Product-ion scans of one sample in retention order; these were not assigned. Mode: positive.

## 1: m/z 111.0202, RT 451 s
strong (>30%): 87.001 88.004 88.022 91.022 96.011 99.013 100.032 101.014
medium (5-30%): 97.020 108.046

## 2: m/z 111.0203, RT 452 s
strong (>30%): 87.002 96.011 98.006 98.959 99.012 100.013
medium (5-30%): 100.129 107.901

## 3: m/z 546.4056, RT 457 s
strong (>30%): 168.047 439.773 546.404
medium (5-30%): 198.864 218.925 248.850 278.890 331.292 334.225 338.279 361.117 363.353 378.812 379.288 405.815 412.886 426.509 432.260 461.338 464.941 466.751 479.037 505.173 508.785 526.980 537.303

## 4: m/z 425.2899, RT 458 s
strong (>30%): 425.288
medium (5-30%): 144.136 191.105 287.235 288.925 294.872 311.156 314.235 319.146 324.327 342.916 352.827 371.170 377.262 397.223 404.979 419.721
weak (<5%): 384.466 423.464

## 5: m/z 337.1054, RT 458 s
strong (>30%): 137.137 320.287 335.257 337.105
medium (5-30%): 195.092 219.861 279.013 327.719

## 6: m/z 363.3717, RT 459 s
strong (>30%): 363.375
medium (5-30%): 80.947 133.084 151.095 152.100 165.135 175.951 193.164 198.872 199.029 208.998 226.948 242.850 242.903 259.967 295.084 325.836 327.892 347.316
weak (<5%): 163.001 361.328

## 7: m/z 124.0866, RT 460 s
strong (>30%): 124.087
medium (5-30%): 82.022

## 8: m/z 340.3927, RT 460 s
strong (>30%): 340.392
medium (5-30%): 163.077 199.942 241.057 252.119 271.336 284.324 295.197 298.361 299.351 338.384

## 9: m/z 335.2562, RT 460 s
strong (>30%): 335.256
medium (5-30%): 205.017 237.009 279.106 333.245
weak (<5%): 151.097 176.218 222.902 258.859 293.209 315.223 319.284 331.288 331.954

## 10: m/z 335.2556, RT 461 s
strong (>30%): 335.258
medium (5-30%): 150.865 153.132 195.078 266.095 319.297 320.208 333.302
weak (<5%): 330.734 332.225

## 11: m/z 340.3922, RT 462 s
strong (>30%): 340.396
medium (5-30%): 80.949 116.991 119.093 229.160 266.254 296.331 298.343 321.312 338.271 338.376
weak (<5%): 198.855 338.348

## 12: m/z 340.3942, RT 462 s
strong (>30%): 340.392
medium (5-30%): 88.114 173.044 176.038 192.055 222.920 237.002 273.182 280.972 298.127 298.347 299.347 317.008 323.193 338.344 338.385
weak (<5%): 268.980

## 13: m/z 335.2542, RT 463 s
strong (>30%): 335.258
medium (5-30%): 125.029 132.965 132.988 162.904 168.026 191.058 216.944 218.872 219.864 222.068 242.841 251.126 274.900 290.112 292.752 294.207 315.886 319.288
weak (<5%): 293.202

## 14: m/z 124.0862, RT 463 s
strong (>30%): 124.085
medium (5-30%): 82.023 100.032

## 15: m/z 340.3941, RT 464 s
strong (>30%): 340.393
medium (5-30%): 98.983 111.048 135.066 171.065 180.105 192.110 226.903 237.107 237.781 256.125 298.353 331.006 338.118 338.376
weak (<5%): 300.887

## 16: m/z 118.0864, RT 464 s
strong (>30%): 118.086
medium (5-30%): 93.092

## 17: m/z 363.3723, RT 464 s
strong (>30%): 363.376
medium (5-30%): 89.057 142.912 148.113 158.960 164.081 170.868 193.169 212.157 219.019 220.018 221.202 226.955 270.080 320.742 347.293 349.266 357.236

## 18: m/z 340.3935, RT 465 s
strong (>30%): 340.393
medium (5-30%): 140.956 182.171 201.912 254.147 254.816 273.146 281.129 282.313 298.344 300.105
weak (<5%): 196.993 235.295

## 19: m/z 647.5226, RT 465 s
strong (>30%): 335.255 336.261
medium (5-30%): 90.977 141.175 141.816 199.917 217.085 238.907 267.157 293.219 320.856 326.895 328.825 335.324 337.112 337.260 338.103 358.759 363.349 384.189 414.702 446.826 510.967 537.100 582.845 601.888 644.580 644.987

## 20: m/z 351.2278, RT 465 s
strong (>30%): 125.130 129.074 232.922 261.903 264.205 331.306 349.359
medium (5-30%): 168.166 172.123 333.916

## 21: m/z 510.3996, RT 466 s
strong (>30%): 166.089 283.178 465.383 490.135 510.398
medium (5-30%): 95.082 186.891 209.179 249.937 318.056 343.738 348.809 358.902 386.926 413.266 427.240 438.819 459.713 466.380 466.786 466.910 475.294 483.395 493.371
weak (<5%): 165.216

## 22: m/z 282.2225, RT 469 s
strong (>30%): 282.223
medium (5-30%): 82.946 93.069 100.105 102.088 134.099 166.900 169.090 170.094 175.148 184.175 185.892 210.130 211.135 216.938 239.956 243.269 248.230 259.883
weak (<5%): 195.970

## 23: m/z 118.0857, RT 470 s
strong (>30%): 118.085
medium (5-30%): 117.892 118.363
weak (<5%): 118.117

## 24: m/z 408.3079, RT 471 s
strong (>30%): 81.018 150.087 172.990 178.116 221.177 236.165 250.174 251.193 266.177
medium (5-30%): 94.027 108.042 133.080 164.114 192.129 193.136 201.203 210.966 220.170 222.183 248.133 248.168 362.303 363.326 379.826 391.298 406.292 406.422 408.304

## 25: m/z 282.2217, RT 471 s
strong (>30%): 282.222
medium (5-30%): 109.104 125.127 134.102 210.125 211.133 212.140 214.978 229.904 240.875 242.256 244.843 252.884

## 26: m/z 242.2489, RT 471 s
strong (>30%): 192.148 226.184 242.250
medium (5-30%): 81.074 107.963 160.949 184.891 191.138 201.991 202.899 202.989 220.900

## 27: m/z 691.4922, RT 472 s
strong (>30%): 305.251 357.901 379.404 691.499
medium (5-30%): 139.856 203.066 208.889 217.935 277.928 287.865 311.805 377.320 390.776 408.306 408.833 446.217 479.860 483.766 484.978 498.777 528.830 553.174 576.112 600.714 616.624 626.760 682.510 688.511

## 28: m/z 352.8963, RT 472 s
strong (>30%): 77.002 99.064 125.032 127.094 129.074 139.147 167.182 195.120 227.958 229.889 242.064 298.350 313.291 331.303 332.322 351.253
medium (5-30%): 117.076

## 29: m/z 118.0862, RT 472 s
strong (>30%): 118.085
medium (5-30%): 107.986

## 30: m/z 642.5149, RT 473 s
strong (>30%): 625.482 642.518
medium (5-30%): 80.950 89.060 171.016 177.115 184.889 200.057 230.145 232.898 245.858 282.129 297.085 311.286 313.211 328.216 343.148 358.273 360.878 391.305 456.186 484.981 559.047 570.718 573.142 591.868 600.835 626.476

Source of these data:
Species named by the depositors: Homo sapiens
MS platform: maXis
Sample: material: personal beauty product; method: UPLC-Q-TOF maXis positive mode
Title: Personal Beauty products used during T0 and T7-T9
